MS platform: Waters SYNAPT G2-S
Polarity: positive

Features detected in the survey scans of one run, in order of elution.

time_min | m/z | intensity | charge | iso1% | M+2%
13.50 | 115.740 | 6.4e2 | - | - | -
13.50 | 115.903 | 5.5e2 | - | - | -
13.50 | 115.796 | 5.5e2 | - | - | -
13.50 | 182.210 | 4.8e2 | - | - | -
13.50 | 115.968 | 4.5e2 | - | - | -
13.50 | 115.835 | 4.3e2 | - | - | -
13.50 | 115.329 | 4.2e2 | - | - | -
13.50 | 724.336 | 3.7e2 | - | - | -
13.52 | 115.422 | 5.1e2 | - | - | -
13.52 | 115.759 | 4.7e2 | - | - | -
13.54 | 182.614 | 5.4e2 | - | - | -
13.54 | 182.786 | 3.7e2 | - | - | -
13.55 | 115.614 | 4.6e2 | - | - | -
13.55 | 182.987 | 4.5e2 | - | - | -
13.55 | 182.860 | 4.4e2 | - | - | -
13.55 | 182.660 | 3.7e2 | - | - | -
13.57 | 182.693 | 4.6e2 | - | - | -
13.57 | 182.836 | 4.2e2 | - | - | -
13.59 | 182.866 | 6.7e2 | - | - | -
13.59 | 182.204 | 4.7e2 | - | - | -
13.59 | 115.771 | 4.5e2 | - | - | -
13.61 | 115.697 | 7.4e2 | - | - | -
13.61 | 182.180 | 4.9e2 | - | - | -
13.62 | 115.844 | 8.2e2 | - | - | -
13.67 | 385.146 | 4.6e2 | - | - | -
13.67 | 115.728 | 4.2e2 | - | - | -
13.67 | 182.126 | 3.9e2 | - | - | -
13.69 | 218.929 | 3.9e2 | - | - | -
13.74 | 487.155 | 3.9e2 | - | - | -
13.74 | 210.112 | 3.8e2 | - | - | -
13.74 | 471.181 | 3.7e2 | - | - | -
13.75 | 299.109 | 1.1e3 | - | - | -
13.75 | 315.083 | 1.0e3 | - | - | -
13.75 | 236.148 | 8.0e2 | - | - | -
13.75 | 212.237 | 5.9e2 | - | - | -
13.77 | 401.119 | 7.7e2 | 1 | 30 | -
13.79 | 283.128 | 4.8e2 | - | - | -
13.82 | 126.055 | 7.8e2 | - | - | -
13.82 | 136.061 | 7.2e2 | - | - | -
13.84 | 100.076 | 1.5e3 | - | - | -
13.84 | 254.101 | 1.3e3 | - | - | -
13.89 | 779.151 | 4.8e2 | 1 | 55 | 52
13.91 | 763.213 | 5.8e2 | 1 | 30 | -
13.91 | 799.245 | 4.3e2 | - | - | -
13.94 | 117.102 | 5.8e2 | - | - | -
13.98 | 156.065 | 4.2e2 | - | - | -
14.01 | 536.166 | 3.7e2 | - | - | -
14.02 | 189.179 | 5.2e2 | - | - | -
14.02 | 612.172 | 4.9e2 | - | - | -
14.04 | 422.470 | 4.2e2 | - | - | -
14.09 | 429.086 | 5.8e2 | - | - | -
14.19 | 430.087 | 4.4e2 | - | - | -
14.21 | 570.593 | 7.6e2 | - | - | -
14.23 | 516.537 | 6.6e2 | - | - | -
14.25 | 342.017 | 4.9e2 | - | - | -
14.27 | 542.563 | 6.0e2 | 1 | 38 | -
14.27 | 571.599 | 5.7e2 | - | - | -
14.27 | 221.084 | 4.7e2 | - | - | -
14.29 | 341.017 | 1.3e3 | - | - | -
14.29 | 768.709 | 4.0e2 | - | - | -
14.31 | 357.067 | 6.7e2 | - | - | -
14.33 | 820.734 | 5.8e2 | 1 | 60 | -
14.33 | 837.231 | 3.9e2 | - | - | -
14.33 | 836.248 | 3.8e2 | - | - | -
14.34 | 782.717 | 3.9e2 | 1 | 69 | -
14.36 | 415.035 | 1.1e3 | - | - | -
14.36 | 268.977 | 5.1e2 | 1 | 31 | -
14.36 | 808.744 | 3.8e2 | - | - | -
14.38 | 796.737 | 5.2e2 | - | - | -
14.38 | 416.036 | 4.9e2 | - | - | -
14.39 | 841.663 | 5.3e2 | 1 | 38 | -
14.39 | 503.106 | 5.1e2 | - | - | -
14.39 | 817.660 | 4.2e2 | - | - | -
14.41 | 570.596 | 1.2e3 | - | - | -
14.41 | 326.965 | 6.5e2 | - | - | -
14.41 | 810.751 | 5.8e2 | - | - | -
14.41 | 848.766 | 5.1e2 | - | - | -
14.41 | 843.681 | 5.0e2 | - | - | -
14.43 | 822.751 | 6.6e2 | 1 | 62 | -
14.43 | 207.032 | 6.5e2 | - | - | -
14.43 | 794.720 | 5.5e2 | - | - | -
14.43 | 285.332 | 4.0e2 | - | - | -
14.43 | 343.013 | 4.0e2 | - | - | -
14.45 | 808.733 | 5.1e2 | 1 | 61 | 59
14.45 | 849.771 | 4.7e2 | - | - | -
14.46 | 836.234 | 1.0e3 | - | - | -
14.46 | 266.998 | 7.9e2 | - | - | -
14.46 | 836.767 | 3.9e2 | 1 | 66 | -
14.46 | 283.047 | 3.8e2 | - | - | -
14.48 | 763.217 | 6.2e2 | 1 | 25 | -
14.50 | 356.069 | 9.1e2 | - | - | -
14.50 | 824.765 | 5.6e2 | - | - | -
14.51 | 834.753 | 5.0e2 | 1 | 74 | 49
14.51 | 831.674 | 4.2e2 | 1 | 52 | 28
14.54 | 522.595 | 1.1e3 | - | - | -
14.54 | 133.063 | 3.7e2 | - | - | -
14.58 | 538.169 | 3.9e2 | - | - | -
14.59 | 523.597 | 5.0e2 | - | - | -
14.61 | 762.220 | 1.2e3 | - | - | -
14.61 | 824.756 | 4.4e2 | - | - | -
14.63 | 688.197 | 1.1e3 | - | - | -
14.66 | 824.770 | 5.3e2 | - | - | -
14.71 | 416.036 | 4.9e2 | - | - | -
14.73 | 614.173 | 5.9e2 | - | - | -
14.73 | 429.088 | 5.1e2 | - | - | -
14.75 | 836.241 | 8.9e2 | - | - | -
14.75 | 688.187 | 4.4e2 | - | - | -
14.77 | 799.242 | 3.7e2 | - | - | -
14.78 | 401.218 | 4.0e2 | - | - | -
14.81 | 780.156 | 3.7e2 | - | - | -
14.83 | 763.225 | 4.5e2 | - | - | -
14.85 | 552.634 | 9.0e2 | - | - | -
14.90 | 780.148 | 5.9e2 | 1 | 65 | -
14.90 | 779.146 | 5.7e2 | - | - | -
14.97 | 837.243 | 4.3e2 | - | - | -
15.02 | 335.341 | 4.1e2 | - | - | -
15.11 | 363.373 | 4.3e2 | - | - | -
15.11 | 366.409 | 4.2e2 | - | - | -
15.20 | 212.237 | 4.4e2 | - | - | -
15.22 | 401.215 | 4.7e2 | - | - | -
15.25 | 356.073 | 5.4e2 | - | - | -
15.25 | 488.507 | 4.0e2 | - | - | -
15.27 | 401.218 | 6.2e2 | - | - | -
15.27 | 133.063 | 5.4e2 | - | - | -
15.30 | 705.129 | 6.8e2 | - | - | -
15.32 | 423.197 | 8.1e2 | - | - | -
15.35 | 530.527 | 4.8e2 | - | - | -
15.35 | 837.245 | 4.3e2 | - | - | -
15.35 | 402.411 | 3.7e2 | - | - | -
15.37 | 402.407 | 5.4e2 | - | - | -
15.37 | 297.145 | 5.2e2 | - | - | -
15.37 | 258.279 | 4.9e2 | - | - | -
15.37 | 500.480 | 3.7e2 | - | - | -
15.38 | 241.273 | 6.8e2 | - | - | -
15.40 | 242.285 | 3.8e2 | - | - | -
15.42 | 836.237 | 1.2e3 | - | - | -
15.43 | 194.154 | 6.5e2 | - | - | -
15.43 | 366.410 | 4.2e2 | - | - | -
15.43 | 281.091 | 4.2e2 | - | - | -
15.43 | 368.422 | 3.9e2 | - | - | -
15.45 | 503.106 | 5.8e2 | - | - | -
15.45 | 542.563 | 3.7e2 | - | - | -
15.47 | 837.234 | 6.2e2 | 1 | 45 | -
15.47 | 150.113 | 3.9e2 | - | - | -
15.49 | 762.218 | 1.4e3 | 1 | 43 | -
15.49 | 779.149 | 7.3e2 | - | - | -
15.49 | 169.133 | 5.9e2 | - | - | -
15.49 | 528.511 | 5.7e2 | - | - | -
15.49 | 460.478 | 4.2e2 | 1 | 20 | -
15.50 | 614.179 | 7.6e2 | - | - | -
15.50 | 439.171 | 7.0e2 | - | - | -
15.50 | 363.372 | 4.8e2 | - | - | -
15.52 | 688.198 | 1.5e3 | 1 | 35 | -
15.52 | 537.165 | 1.2e3 | - | - | -
15.52 | 226.180 | 5.4e2 | - | - | -
15.52 | 209.154 | 4.1e2 | - | - | -
15.54 | 124.087 | 4.9e2 | - | - | -
15.55 | 837.241 | 5.7e2 | - | - | -
15.55 | 780.150 | 5.4e2 | - | - | -
15.55 | 240.232 | 3.8e2 | - | - | -
15.57 | 800.246 | 4.8e2 | 1 | 76 | -
15.62 | 376.357 | 3.8e2 | - | - | -
15.67 | 836.227 | 7.2e2 | - | - | -
15.70 | 306.304 | 3.8e2 | - | - | -
15.74 | 279.093 | 1.1e3 | - | - | -
15.77 | 688.210 | 3.7e2 | - | - | -
15.82 | 460.477 | 4.4e2 | - | - | -
15.90 | 780.142 | 5.7e2 | - | - | -
15.90 | 389.396 | 5.2e2 | - | - | -
15.92 | 422.472 | 3.7e2 | 1 | 32 | -
15.97 | 614.185 | 4.4e2 | - | - | -
15.97 | 781.136 | 3.8e2 | - | - | -
16.04 | 207.032 | 3.9e2 | - | - | -
16.07 | 221.084 | 3.9e2 | - | - | -
16.09 | 212.237 | 4.7e2 | - | - | -
16.15 | 401.216 | 5.4e2 | - | - | -
16.15 | 142.034 | 4.0e2 | - | - | -
16.17 | 100.075 | 5.4e2 | - | - | -
16.17 | 782.150 | 3.7e2 | - | - | -
16.19 | 837.244 | 3.8e2 | - | - | -
16.21 | 341.017 | 8.5e2 | - | - | -
16.21 | 416.038 | 3.9e2 | - | - | -
16.24 | 208.169 | 1.5e3 | - | - | -
16.24 | 357.067 | 4.5e2 | - | - | -
16.27 | 782.145 | 3.8e2 | - | - | -
16.33 | 614.175 | 6.7e2 | 1 | 35 | -
16.33 | 356.069 | 6.7e2 | - | - | -
16.33 | 124.087 | 5.8e2 | - | - | -
16.33 | 503.105 | 4.6e2 | - | - | -
16.33 | 689.204 | 4.2e2 | - | - | -
16.34 | 326.965 | 3.7e2 | - | - | -
16.39 | 460.476 | 4.2e2 | - | - | -
16.44 | 282.051 | 4.2e2 | - | - | -
16.44 | 422.473 | 4.1e2 | - | - | -
16.46 | 415.036 | 9.1e2 | - | - | -
16.47 | 516.540 | 7.3e2 | - | - | -
16.47 | 209.153 | 4.3e2 | - | - | -
16.51 | 472.450 | 3.9e2 | - | - | -
16.53 | 782.148 | 5.0e2 | - | - | -
16.53 | 366.410 | 4.8e2 | - | - | -
